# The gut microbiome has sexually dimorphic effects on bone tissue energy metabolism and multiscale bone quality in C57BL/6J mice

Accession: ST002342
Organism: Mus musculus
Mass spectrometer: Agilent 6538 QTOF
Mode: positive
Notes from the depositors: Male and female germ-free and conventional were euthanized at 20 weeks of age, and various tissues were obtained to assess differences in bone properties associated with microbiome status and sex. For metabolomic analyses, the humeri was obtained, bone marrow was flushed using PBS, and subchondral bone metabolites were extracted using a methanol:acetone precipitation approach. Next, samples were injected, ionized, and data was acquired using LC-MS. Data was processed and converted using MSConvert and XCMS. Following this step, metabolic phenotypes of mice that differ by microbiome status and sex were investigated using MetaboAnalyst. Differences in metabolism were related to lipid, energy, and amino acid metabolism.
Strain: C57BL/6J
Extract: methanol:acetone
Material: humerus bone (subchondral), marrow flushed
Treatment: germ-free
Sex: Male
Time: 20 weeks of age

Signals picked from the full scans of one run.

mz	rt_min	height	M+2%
193.928	20.10	1.9e3	-
145.925	20.14	2.0e3	-
102.937	20.16	4.7e3	-
137.962	20.16	2.5e3	-
134.891	20.16	2.0e3	-
176.986	20.16	1.9e3	-
120.949	20.16	1.7e3	-
177.950	20.16	1.1e3	-
108.957	20.19	4.2e3	-
126.997	20.19	1.4e3	-
193.972	20.19	1.4e3	-
193.923	20.21	1.6e3	-
116.947	20.21	1.1e3	-
134.988	20.23	2.1e3	-
161.977	20.23	1.6e3	-
146.077	20.23	1.3e3	-
116.928	20.26	4.6e3	-
111.011	20.28	1.2e3	-
277.210	20.28	1.1e3	-
220.932	20.30	1.5e3	-
105.940	20.30	1.4e3	-
132.063	20.32	1.7e3	-
132.099	20.32	1.3e3	-
126.062	20.32	1.0e3	-
167.913	20.35	1.5e3	-
240.958	20.35	1.2e3	-
176.986	20.39	1.5e3	-
149.905	20.41	1.7e3	-
293.202	20.41	1.1e3	-
102.951	20.44	2.1e3	-
305.148	20.44	1.5e3	-
112.987	20.44	1.2e3	-
172.861	20.44	1.1e3	-
270.912	20.46	1.8e3	-
297.158	20.48	1.4e3	-
146.077	20.48	1.1e3	-
130.982	20.51	2.3e3	-
226.906	20.51	1.4e3	-
208.906	20.53	1.6e3	-
231.905	20.53	1.3e3	-
149.021	20.53	1.3e3	-
305.154	20.55	1.1e3	-
217.103	20.57	4.5e3	-
113.935	20.57	1.6e3	-
1259.932	20.57	1.5e3	-
126.997	20.57	1.3e3	-
110.970	20.57	1.2e3	-
110.956	20.60	2.0e3	-
126.965	20.60	1.7e3	-
153.000	20.60	1.7e3	-
121.968	20.60	1.4e3	-
220.932	20.60	1.3e3	-
100.939	20.62	5.1e3	-
149.042	20.62	2.1e3	-
105.940	20.62	1.7e3	-
1559.909	20.62	1.4e3	-
294.896	20.62	1.1e3	-
214.915	20.64	4.7e3	-
193.928	20.64	1.4e3	-
114.985	20.64	1.1e3	-
109.099	20.66	1.4e3	-
260.880	20.66	9.6e2	-
111.943	20.69	2.2e3	-
191.952	20.69	1.7e3	-
178.903	20.69	1.1e3	-
110.067	20.71	1.4e3	-
140.981	20.71	1.2e3	-
243.936	20.71	1.1e3	-
250.174	20.71	8.2e2	-
113.939	20.73	1.7e3	-
133.908	20.75	2.0e3	-
134.940	20.78	2.4e3	-
130.962	20.78	1.2e3	-
134.891	20.80	1.6e3	-
130.982	20.82	2.5e3	-
132.936	20.85	2.0e3	-
138.101	20.85	1.6e3	-
111.965	20.85	1.4e3	-
305.239	20.85	1.3e3	-
172.856	20.85	1.2e3	-
114.955	20.87	3.4e3	-
285.276	20.87	2.2e3	-
115.975	20.89	2.9e3	-
116.992	20.89	2.4e3	-
113.935	20.89	2.1e3	-
114.914	20.89	1.2e3	-
193.991	20.91	2.3e3	-
215.083	20.91	1.0e3	-
217.949	20.91	9.0e2	-
305.148	20.94	1.6e3	-
126.124	20.94	1.6e3	-
149.905	20.94	1.6e3	-
100.939	20.96	4.7e3	-
120.968	20.96	4.6e3	-
158.972	20.96	3.1e3	-
149.901	20.96	1.7e3	-
240.953	20.96	1.7e3	-
248.893	20.96	8.8e2	-
102.053	20.98	2.7e3	-
102.951	20.98	2.3e3	-
125.091	20.98	1.9e3	-
110.970	20.98	1.2e3	-
217.103	21.00	4.4e3	-
156.957	21.00	1.9e3	-
178.024	21.00	1.6e3	-
269.129	21.00	1.1e3	-
217.097	21.03	4.6e3	-
139.002	21.03	1.9e3	-
158.946	21.03	1.7e3	-
1543.937	21.03	1.3e3	-
226.906	21.03	1.3e3	-
270.912	21.03	1.1e3	-
158.976	21.05	2.4e3	-
125.984	21.05	2.2e3	-
110.056	21.07	1.8e3	-
193.991	21.07	1.8e3	-
140.981	21.07	1.2e3	-
193.972	21.10	1.8e3	-
112.987	21.10	1.5e3	-
102.127	21.10	1.4e3	-
193.923	21.10	1.3e3	-
369.345	21.10	1.2e3	-
130.922	21.12	4.1e3	-
114.951	21.12	3.2e3	-
152.901	21.12	1.8e3	-
220.932	21.12	1.3e3	-
156.887	21.14	1.0e3	-
161.977	21.16	2.1e3	-
1521.955	21.16	1.1e3	-
220.947	21.16	7.5e2	-
126.965	21.19	1.6e3	-
149.021	21.19	1.5e3	-
133.008	21.19	1.2e3	-
167.913	21.19	1.1e3	-
295.188	21.21	1.3e3	-
265.881	21.21	9.6e2	-
153.000	21.23	1.4e3	-
231.900	21.23	1.1e3	-
128.069	21.23	1.1e3	-
130.982	21.25	2.5e3	-
381.291	21.25	2.1e3	-
130.998	21.28	3.1e3	-
425.210	21.28	2.0e3	-
220.932	21.28	1.3e3	-
146.077	21.28	1.1e3	-
126.997	21.28	1.0e3	-
134.988	21.30	2.2e3	-
116.970	21.30	1.5e3	-
305.239	21.30	1.5e3	-
267.113	21.30	1.1e3	-
257.242	21.32	4.7e3	-
413.261	21.32	3.4e3	-
114.951	21.32	2.1e3	-
231.905	21.32	1.1e3	-
262.918	21.32	9.6e2	-
285.271	21.35	3.1e3	-
118.907	21.35	1.8e3	-
126.961	21.35	1.7e3	-
305.154	21.35	1.5e3	-
239.234	21.35	1.4e3	-
245.106	21.37	1.2e3	-
414.259	21.37	8.4e2	-
1543.940	21.37	8.1e2	-
301.134	21.39	1.8e3	-
126.062	21.39	1.3e3	-
110.067	21.39	1.2e3	-
108.961	21.41	1.7e3	-
267.261	21.41	1.2e3	-
132.099	21.41	1.1e3	-
124.036	21.44	1.0e3	-
130.978	21.44	9.6e2	-
248.893	21.46	1.4e3	-
205.905	21.48	1.0e3	-
114.914	21.48	1.0e3	-
250.174	21.50	1.1e3	-
231.900	21.50	1.0e3	-
172.089	21.50	9.8e2	-
105.940	21.53	1.2e3	-
233.109	21.53	8.9e2	-
259.125	21.53	8.6e2	-
267.113	21.55	1.1e3	-
250.075	21.55	7.5e2	-
217.097	21.57	5.7e3	-
245.127	21.57	1.1e3	-
146.077	21.59	1.3e3	-
297.164	21.62	1.6e3	-
100.074	21.62	1.3e3	-
333.163	21.62	7.9e2	-
113.943	21.66	1.2e3	-
115.960	21.69	1.6e3	-
215.083	21.73	1.5e3	-
414.266	21.73	1.0e3	-
128.960	21.75	9.3e2	-
111.943	21.78	2.1e3	-
319.219	21.82	9.5e2	-
126.961	21.84	2.1e3	-
142.945	21.84	8.6e2	-
113.935	21.84	7.6e2	-
128.952	21.91	1.5e3	-
301.134	21.94	1.5e3	-
